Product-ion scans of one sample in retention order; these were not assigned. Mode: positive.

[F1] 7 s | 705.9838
productMz = np.array([84.9603, 582.0079, 602.0226, 622.0248, 644.0113, 645.0144, 685.9587, 686.9893, 705.9841])
rel = np.array([488, 542, 1827, 531, 10000, 1865, 488, 542, 3589])

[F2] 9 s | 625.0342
productMz = np.array([393.9705, 455.9882, 475.9940, 477.9897, 540.0062, 558.0160, 622.0289, 623.0316])
rel = np.array([233, 215, 244, 410, 1083, 333, 10000, 1902])

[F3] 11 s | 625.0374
productMz = np.array([393.9712, 455.9880, 475.9937, 477.9893, 540.0060, 558.0173, 622.0287, 623.0317])
rel = np.array([243, 237, 256, 450, 1162, 371, 10000, 1814])

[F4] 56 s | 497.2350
productMz = np.array([298.1402, 408.1889, 424.1849, 426.1958, 453.2076, 479.2458, 497.2322])
rel = np.array([803, 537, 612, 537, 1761, 544, 10000])

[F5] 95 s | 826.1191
productMz = np.array([146.0592, 188.0703, 189.0748, 203.0538, 205.0979, 622.0288, 623.0317, 644.0137])
rel = np.array([338, 3804, 323, 1577, 1726, 10000, 1577, 539])

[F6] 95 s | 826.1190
productMz = np.array([135.0012, 146.0591, 188.0708, 189.0731, 203.0531, 205.0984, 249.0610, 540.0069, 622.0287, 623.0308])
rel = np.array([210, 267, 4524, 409, 794, 1493, 334, 249, 10000, 1650])

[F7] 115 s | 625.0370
productMz = np.array([393.9709, 455.9879, 475.9937, 477.9890, 540.0060, 558.0180, 622.0286, 623.0316])
rel = np.array([255, 239, 256, 439, 1132, 349, 10000, 1798])

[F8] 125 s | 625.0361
productMz = np.array([393.9719, 475.9937, 477.9904, 540.0059, 558.0173, 622.0287, 623.0316])
rel = np.array([233, 249, 418, 1205, 350, 10000, 1855])

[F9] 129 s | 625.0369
productMz = np.array([393.9721, 455.9871, 475.9944, 477.9900, 540.0068, 558.0164, 622.0289, 623.0319])
rel = np.array([209, 216, 262, 442, 1056, 348, 10000, 1890])

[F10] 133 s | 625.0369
productMz = np.array([393.9703, 477.9896, 540.0065, 558.0171, 622.0286, 623.0316])
rel = np.array([213, 417, 1133, 343, 10000, 1742])

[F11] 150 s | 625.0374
productMz = np.array([393.9709, 475.9930, 477.9910, 540.0058, 558.0172, 622.0286, 623.0316])
rel = np.array([250, 233, 423, 1060, 346, 10000, 1736])

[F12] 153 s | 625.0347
productMz = np.array([393.9720, 455.9881, 475.9962, 477.9909, 540.0066, 558.0177, 622.0292, 623.0319])
rel = np.array([237, 214, 247, 449, 1114, 385, 10000, 1796])

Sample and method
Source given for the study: food metagenome
Instrument: maXis
Preparation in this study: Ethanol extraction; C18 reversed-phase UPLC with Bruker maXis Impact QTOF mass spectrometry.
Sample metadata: method: C18 RP-UPLC, Bruker maXis Impact QTOF; material: food; extract: ethanol
Study: ONR - Human Diet - QTOF
